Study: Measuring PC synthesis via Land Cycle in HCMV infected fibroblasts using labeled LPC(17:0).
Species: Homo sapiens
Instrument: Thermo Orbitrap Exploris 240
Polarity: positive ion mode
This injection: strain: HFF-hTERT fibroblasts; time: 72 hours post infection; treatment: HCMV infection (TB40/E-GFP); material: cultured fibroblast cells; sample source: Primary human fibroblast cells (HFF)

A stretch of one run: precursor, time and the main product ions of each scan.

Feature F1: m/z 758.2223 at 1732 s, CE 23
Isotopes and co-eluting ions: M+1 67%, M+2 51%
Small peaks (below 10%) at m/z 295.103,341.019.
Mid-size peaks (10-50%) at m/z 149.045,167.056,221.085,225.044,239.095,281.051,355.069,359.028,415.038.
Big peaks (above 50% of base peak) at m/z 299.061,429.088,503.108.

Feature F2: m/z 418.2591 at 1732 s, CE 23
Big peaks (above 50% of base peak) at m/z 53.261,56.212,56.517,71.720,78.112,98.430,103.609,106.047,141.264,145.583,152.626,234.662,250.296,351.612.

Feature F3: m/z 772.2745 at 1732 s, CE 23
Big peaks (above 50% of base peak) at m/z 107.967,131.027,135.932,149.161,236.205,269.810,409.874,634.161.

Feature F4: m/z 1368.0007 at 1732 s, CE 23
Mid-size peaks (10-50%) at m/z 310.012,405.774,646.310,967.942.
Big peaks (above 50% of base peak) at m/z 202.066,202.089.

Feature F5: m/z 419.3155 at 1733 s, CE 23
Big peaks (above 50% of base peak) at m/z 66.024,283.328,297.053,393.303.

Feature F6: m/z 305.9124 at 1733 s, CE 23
Big peaks (above 50% of base peak) at m/z 106.043,107.961,145.072,158.874,183.834.

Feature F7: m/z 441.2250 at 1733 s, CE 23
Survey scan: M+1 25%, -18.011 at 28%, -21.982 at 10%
Small peaks (below 10%) at m/z 74.053,85.034,100.078,238.817,309.145.
Big peaks (above 50% of base peak) at m/z 441.224.

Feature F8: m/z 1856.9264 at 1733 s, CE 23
Big peaks (above 50% of base peak) at m/z 205.284,207.820,217.172,275.498,324.016,364.131,433.796,775.039,802.769,1221.461.

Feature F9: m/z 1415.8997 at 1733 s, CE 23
Big peaks (above 50% of base peak) at m/z 212.844,308.232,336.033,363.059,376.889,749.346,780.797,974.070.

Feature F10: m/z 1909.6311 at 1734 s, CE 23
Big peaks (above 50% of base peak) at m/z 160.987,202.066,279.912,291.687,331.696,1329.974.

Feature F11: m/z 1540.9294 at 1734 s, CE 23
Big peaks (above 50% of base peak) at m/z 577.767.

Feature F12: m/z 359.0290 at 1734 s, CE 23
Big peaks (above 50% of base peak) at m/z 54.001,81.901,120.962,196.001,219.022,313.304,339.704,339.932.

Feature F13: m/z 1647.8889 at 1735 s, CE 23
Big peaks (above 50% of base peak) at m/z 172.395,182.697,225.631,267.367,308.839,378.259,557.611,1450.056.

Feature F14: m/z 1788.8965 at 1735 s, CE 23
Big peaks (above 50% of base peak) at m/z 150.727,171.747,176.441,188.570,190.547,212.615,460.505,559.676,1011.367,1029.526,1428.356,1461.251,1646.920,1689.333.

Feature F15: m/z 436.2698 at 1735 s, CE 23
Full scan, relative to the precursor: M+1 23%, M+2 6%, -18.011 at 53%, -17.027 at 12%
Big peaks (above 50% of base peak) at m/z 55.709,61.591,62.104,69.435,88.135,124.183,130.526,169.211,183.944.

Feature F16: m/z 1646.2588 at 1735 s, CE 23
Big peaks (above 50% of base peak) at m/z 161.398,233.830,365.403,603.517,629.635,933.830,1488.846,1511.827.

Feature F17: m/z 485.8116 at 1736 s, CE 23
Big peaks (above 50% of base peak) at m/z 53.039,75.974,214.206,377.115,388.948.

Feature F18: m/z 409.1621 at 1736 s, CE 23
Mid-size peaks (10-50%) at m/z 60.946,137.003,150.164,159.857,199.930,213.872,246.039,274.105,302.696,381.724.
Big peaks (above 50% of base peak) at m/z 409.162.

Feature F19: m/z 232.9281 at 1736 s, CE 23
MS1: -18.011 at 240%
Big peaks (above 50% of base peak) at m/z 66.938,79.100.

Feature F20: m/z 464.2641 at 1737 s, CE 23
Big peaks (above 50% of base peak) at m/z 93.059,104.032,127.063,342.693.

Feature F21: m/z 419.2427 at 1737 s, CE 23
Big peaks (above 50% of base peak) at m/z 72.032,77.036,147.878,156.960.

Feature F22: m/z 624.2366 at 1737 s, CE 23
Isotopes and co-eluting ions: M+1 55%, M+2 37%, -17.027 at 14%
Big peaks (above 50% of base peak) at m/z 91.999,142.877,146.095,156.114,239.095,250.090,295.104,341.173,476.122,520.399.

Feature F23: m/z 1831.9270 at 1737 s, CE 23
Big peaks (above 50% of base peak) at m/z 167.994,231.997,260.461,367.095,433.360,509.434,647.820,736.569,858.919,1167.301,1408.144.

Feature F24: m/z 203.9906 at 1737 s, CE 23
Mid-size peaks (10-50%) at m/z 55.961,61.990,87.982,133.082,171.111.
Big peaks (above 50% of base peak) at m/z 203.991.

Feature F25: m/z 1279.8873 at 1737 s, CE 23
Big peaks (above 50% of base peak) at m/z 327.218,329.314,368.331,388.984,475.951,696.038,783.594,1165.641.

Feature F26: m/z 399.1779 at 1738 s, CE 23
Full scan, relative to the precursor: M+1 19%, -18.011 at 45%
Small peaks (below 10%) at m/z 51.076,72.999,93.075,196.807,271.093,300.914,377.791.
Big peaks (above 50% of base peak) at m/z 399.178.

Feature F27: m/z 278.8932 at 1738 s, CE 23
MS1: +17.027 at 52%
Big peaks (above 50% of base peak) at m/z 108.036,202.089.

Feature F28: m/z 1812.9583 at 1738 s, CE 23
Big peaks (above 50% of base peak) at m/z 220.908,291.570,462.620,650.013,833.167,1136.329,1357.890.

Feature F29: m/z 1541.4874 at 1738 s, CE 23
Big peaks (above 50% of base peak) at m/z 151.022,202.089,206.204,213.585,259.645,337.520,472.656,499.430,500.533,723.264,746.120,999.356.

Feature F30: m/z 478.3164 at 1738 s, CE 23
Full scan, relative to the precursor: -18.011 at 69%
Big peaks (above 50% of base peak) at m/z 51.701,52.213,71.507,76.223,106.572,107.666,116.321,159.834,219.375,259.197,385.594,442.684.

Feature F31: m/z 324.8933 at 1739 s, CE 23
Big peaks (above 50% of base peak) at m/z 88.978,110.098,205.023,209.082,210.240,243.828,253.735.

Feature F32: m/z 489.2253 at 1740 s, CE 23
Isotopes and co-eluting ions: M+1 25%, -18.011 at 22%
Small peaks (below 10%) at m/z 98.918,141.942,333.056,429.183,434.203.
Big peaks (above 50% of base peak) at m/z 489.226.

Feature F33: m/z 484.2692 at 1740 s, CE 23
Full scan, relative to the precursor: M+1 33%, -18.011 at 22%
Big peaks (above 50% of base peak) at m/z 77.898,100.871,106.953,272.817,298.271,480.437.

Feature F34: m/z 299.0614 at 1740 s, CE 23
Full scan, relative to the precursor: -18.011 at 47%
Mid-size peaks (10-50%) at m/z 80.059,278.775.
Big peaks (above 50% of base peak) at m/z 113.961,131.024,146.937,190.184,299.062.

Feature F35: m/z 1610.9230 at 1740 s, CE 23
Big peaks (above 50% of base peak) at m/z 202.089,237.857,633.892,705.319,790.019,1065.051,1140.696,1207.067.

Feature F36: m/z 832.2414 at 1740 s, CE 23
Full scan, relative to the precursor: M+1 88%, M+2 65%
Small peaks (below 10%) at m/z 136.863.
Mid-size peaks (10-50%) at m/z 107.867,107.967,221.085,239.095,281.051,299.063,340.091,359.029,415.038,429.089,503.107,607.633.
Big peaks (above 50% of base peak) at m/z 355.070.

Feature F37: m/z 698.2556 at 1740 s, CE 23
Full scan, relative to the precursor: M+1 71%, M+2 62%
Mid-size peaks (10-50%) at m/z 148.063,201.855,251.212,339.344,343.047.
Big peaks (above 50% of base peak) at m/z 239.095,295.103,369.123.

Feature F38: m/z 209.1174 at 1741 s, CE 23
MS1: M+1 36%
Small peaks (below 10%) at m/z 127.966,131.047.
Big peaks (above 50% of base peak) at m/z 135.080,209.117.

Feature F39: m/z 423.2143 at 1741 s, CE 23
Mid-size peaks (10-50%) at m/z 172.118,284.226,332.358,373.838.
Big peaks (above 50% of base peak) at m/z 423.214.

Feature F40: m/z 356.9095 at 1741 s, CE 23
Mid-size peaks (10-50%) at m/z 51.913.
Big peaks (above 50% of base peak) at m/z 155.100,202.089.

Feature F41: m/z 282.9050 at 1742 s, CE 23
Big peaks (above 50% of base peak) at m/z 80.937,202.089,251.994,275.721.

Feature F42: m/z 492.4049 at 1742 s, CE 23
Big peaks (above 50% of base peak) at m/z 89.005,135.904,235.059,471.145.

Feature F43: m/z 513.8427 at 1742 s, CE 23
Big peaks (above 50% of base peak) at m/z 60.024,185.860,193.210,270.013,271.903,504.106.

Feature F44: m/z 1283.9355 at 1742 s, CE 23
Big peaks (above 50% of base peak) at m/z 137.887,191.036,203.792,390.036,488.393,699.088,966.766,1183.964,1237.368.

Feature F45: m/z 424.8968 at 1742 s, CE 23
Big peaks (above 50% of base peak) at m/z 89.886,138.862,405.068.

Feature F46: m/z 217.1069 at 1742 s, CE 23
Mid-size peaks (10-50%) at m/z 58.048,105.107,153.181,155.070,199.177.
Big peaks (above 50% of base peak) at m/z 217.109.

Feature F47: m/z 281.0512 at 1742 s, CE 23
Mid-size peaks (10-50%) at m/z 191.127.
Big peaks (above 50% of base peak) at m/z 101.001,202.066,202.089,218.037,281.052.

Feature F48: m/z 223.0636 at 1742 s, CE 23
Mid-size peaks (10-50%) at m/z 72.887,96.886.
Big peaks (above 50% of base peak) at m/z 223.064.

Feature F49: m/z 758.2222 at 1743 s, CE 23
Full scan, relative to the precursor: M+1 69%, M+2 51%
Small peaks (below 10%) at m/z 149.045,225.043,295.103,299.082,341.018.
Mid-size peaks (10-50%) at m/z 221.084,239.095,281.050,355.070,359.029,415.035.
Big peaks (above 50% of base peak) at m/z 299.062,429.089,503.107.

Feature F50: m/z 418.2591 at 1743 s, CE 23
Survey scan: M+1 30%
Big peaks (above 50% of base peak) at m/z 78.031,117.893,254.973,363.666.

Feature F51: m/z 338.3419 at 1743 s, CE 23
Mid-size peaks (10-50%) at m/z 59.936,62.899,67.021,194.972,202.066.
Big peaks (above 50% of base peak) at m/z 338.343.

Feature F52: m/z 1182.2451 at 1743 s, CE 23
Big peaks (above 50% of base peak) at m/z 140.029,148.063,285.748,304.668,512.456,559.760.

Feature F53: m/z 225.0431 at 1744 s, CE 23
Mid-size peaks (10-50%) at m/z 57.923,58.909,98.007,129.936,181.089.
Big peaks (above 50% of base peak) at m/z 225.043.

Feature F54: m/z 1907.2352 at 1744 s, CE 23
Big peaks (above 50% of base peak) at m/z 154.506,183.005,201.005,226.436,247.307,283.486,329.329,733.543,1455.201,1461.741,1487.013.

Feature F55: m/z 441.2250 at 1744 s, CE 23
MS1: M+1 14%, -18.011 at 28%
Small peaks (below 10%) at m/z 61.029,111.972,153.910,241.148,380.067,396.232.
Big peaks (above 50% of base peak) at m/z 441.225.

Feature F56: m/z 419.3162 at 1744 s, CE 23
Big peaks (above 50% of base peak) at m/z 58.829,66.575,106.266,139.791,149.019,213.346,350.890.

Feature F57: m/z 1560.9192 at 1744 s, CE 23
Big peaks (above 50% of base peak) at m/z 165.658,173.144,176.002,274.138,298.370,431.219,487.848,526.568,985.725.

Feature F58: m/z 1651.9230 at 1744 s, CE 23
Big peaks (above 50% of base peak) at m/z 154.805,202.089,210.263.

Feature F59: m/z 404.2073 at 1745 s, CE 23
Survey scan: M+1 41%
Big peaks (above 50% of base peak) at m/z 54.077,92.052,155.801,196.800.

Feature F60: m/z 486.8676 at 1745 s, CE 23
Big peaks (above 50% of base peak) at m/z 51.935,94.562,99.813,116.419,208.504,217.051.

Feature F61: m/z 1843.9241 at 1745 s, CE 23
Big peaks (above 50% of base peak) at m/z 155.520,163.936,179.462,194.182,277.635,420.087,527.756,704.959,716.298,933.783,1408.190,1422.559,1564.252.

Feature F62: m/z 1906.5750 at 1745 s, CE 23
Big peaks (above 50% of base peak) at m/z 191.749,202.089,221.188,462.163,834.143,1347.469.

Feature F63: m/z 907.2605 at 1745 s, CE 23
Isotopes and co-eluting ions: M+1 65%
Big peaks (above 50% of base peak) at m/z 133.123,154.184,194.862,330.873,355.072,393.308,556.667,634.585.

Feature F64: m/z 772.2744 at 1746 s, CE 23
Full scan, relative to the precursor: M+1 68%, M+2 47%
Big peaks (above 50% of base peak) at m/z 111.121,248.174,268.998,277.238,329.678,382.264,389.723.

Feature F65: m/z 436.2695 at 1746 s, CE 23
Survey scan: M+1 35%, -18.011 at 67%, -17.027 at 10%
Big peaks (above 50% of base peak) at m/z 88.978,200.228,224.872,355.106,390.202.

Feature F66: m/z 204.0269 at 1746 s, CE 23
Mid-size peaks (10-50%) at m/z 98.074,195.014,199.201.
Big peaks (above 50% of base peak) at m/z 204.027.

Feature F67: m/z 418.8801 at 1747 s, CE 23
Big peaks (above 50% of base peak) at m/z 50.486,51.413,53.787,56.520,57.129,57.155,57.436,67.004,79.176,87.387,87.396,139.665,294.703,400.530.

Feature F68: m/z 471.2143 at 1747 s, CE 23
Mid-size peaks (10-50%) at m/z 67.914,108.011,186.102,339.967.
Big peaks (above 50% of base peak) at m/z 146.827,471.214.

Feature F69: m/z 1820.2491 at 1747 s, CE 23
Big peaks (above 50% of base peak) at m/z 154.933,735.781,765.994,926.102,1059.952,1629.124.

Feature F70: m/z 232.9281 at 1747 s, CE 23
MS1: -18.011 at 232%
Big peaks (above 50% of base peak) at m/z 126.853,202.066.

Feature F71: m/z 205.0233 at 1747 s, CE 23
Small peaks (below 10%) at m/z 173.908.
Mid-size peaks (10-50%) at m/z 88.978,126.936.
Big peaks (above 50% of base peak) at m/z 205.023.

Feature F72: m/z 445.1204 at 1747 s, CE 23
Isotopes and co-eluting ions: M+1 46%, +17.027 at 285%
Mid-size peaks (10-50%) at m/z 71.883,74.915,270.176,429.089.
Big peaks (above 50% of base peak) at m/z 359.029.

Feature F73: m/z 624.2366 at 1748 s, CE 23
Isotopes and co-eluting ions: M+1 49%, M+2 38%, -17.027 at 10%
Big peaks (above 50% of base peak) at m/z 78.055,83.515,109.462,114.674,127.509,147.634,175.509,184.354,261.604,458.675,494.118.

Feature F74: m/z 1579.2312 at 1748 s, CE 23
Big peaks (above 50% of base peak) at m/z 154.550,287.929,599.931,1198.083.

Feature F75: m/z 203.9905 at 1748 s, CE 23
Mid-size peaks (10-50%) at m/z 107.097,108.094,116.091,131.984.
Big peaks (above 50% of base peak) at m/z 203.990.

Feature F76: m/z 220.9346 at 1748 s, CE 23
Mid-size peaks (10-50%) at m/z 189.086.
Big peaks (above 50% of base peak) at m/z 90.977.

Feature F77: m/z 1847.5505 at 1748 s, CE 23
Big peaks (above 50% of base peak) at m/z 156.899,184.075,246.162,246.647,250.601,295.927,438.255,459.730,1525.922.

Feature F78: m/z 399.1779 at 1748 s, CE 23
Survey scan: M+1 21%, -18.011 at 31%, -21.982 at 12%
Small peaks (below 10%) at m/z 50.051,161.159,230.736,291.030,340.663,343.995.
Big peaks (above 50% of base peak) at m/z 399.178.

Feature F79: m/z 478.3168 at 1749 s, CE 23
Big peaks (above 50% of base peak) at m/z 113.033,139.060,150.940,261.218,285.277,291.690,303.207,433.140.

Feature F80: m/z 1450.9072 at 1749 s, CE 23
Big peaks (above 50% of base peak) at m/z 182.653,577.301,747.438,851.677.

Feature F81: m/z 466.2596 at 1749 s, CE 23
Big peaks (above 50% of base peak) at m/z 77.172,85.876,100.185,131.498,161.279,174.022.

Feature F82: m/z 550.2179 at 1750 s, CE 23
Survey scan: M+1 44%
Mid-size peaks (10-50%) at m/z 392.121.
Big peaks (above 50% of base peak) at m/z 85.094,88.978,154.896,202.066,247.858,267.855.

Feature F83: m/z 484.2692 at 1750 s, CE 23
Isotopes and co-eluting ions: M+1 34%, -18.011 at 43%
Mid-size peaks (10-50%) at m/z 96.222,128.222,304.314,405.438.
Big peaks (above 50% of base peak) at m/z 484.275.

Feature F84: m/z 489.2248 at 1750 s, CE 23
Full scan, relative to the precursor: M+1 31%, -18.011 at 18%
Small peaks (below 10%) at m/z 59.001,67.043,82.907,97.954,228.988.
Big peaks (above 50% of base peak) at m/z 489.225.

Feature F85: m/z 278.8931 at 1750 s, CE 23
Big peaks (above 50% of base peak) at m/z 80.948,92.871,223.145,239.091.

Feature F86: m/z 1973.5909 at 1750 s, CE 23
Big peaks (above 50% of base peak) at m/z 161.884,163.647,199.444,228.941,291.600,430.945,607.408,1294.669.

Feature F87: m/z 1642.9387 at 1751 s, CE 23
Mid-size peaks (10-50%) at m/z 151.359,181.242.
Big peaks (above 50% of base peak) at m/z 196.798,202.066,220.409,357.651,405.891,643.833,791.845,1403.343,1593.018.

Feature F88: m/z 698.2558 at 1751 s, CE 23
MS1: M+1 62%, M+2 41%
Big peaks (above 50% of base peak) at m/z 120.130,141.980,221.085,299.062,549.480,648.922.

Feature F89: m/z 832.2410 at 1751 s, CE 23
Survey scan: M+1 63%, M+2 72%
Small peaks (below 10%) at m/z 150.199,162.947,167.054,241.132,259.744,285.862,363.306,408.727.
Mid-size peaks (10-50%) at m/z 221.085,239.095,281.052,299.063,359.029.
Big peaks (above 50% of base peak) at m/z 355.070.

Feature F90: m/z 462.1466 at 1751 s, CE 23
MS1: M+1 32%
Mid-size peaks (10-50%) at m/z 99.005,158.909,159.159,230.186.
Big peaks (above 50% of base peak) at m/z 152.032,202.065,396.000.

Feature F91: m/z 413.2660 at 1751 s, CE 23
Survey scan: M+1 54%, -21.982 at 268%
Mid-size peaks (10-50%) at m/z 50.900,108.878,137.132,145.838,154.018,185.058,199.875,323.817,392.425.
Big peaks (above 50% of base peak) at m/z 413.266.
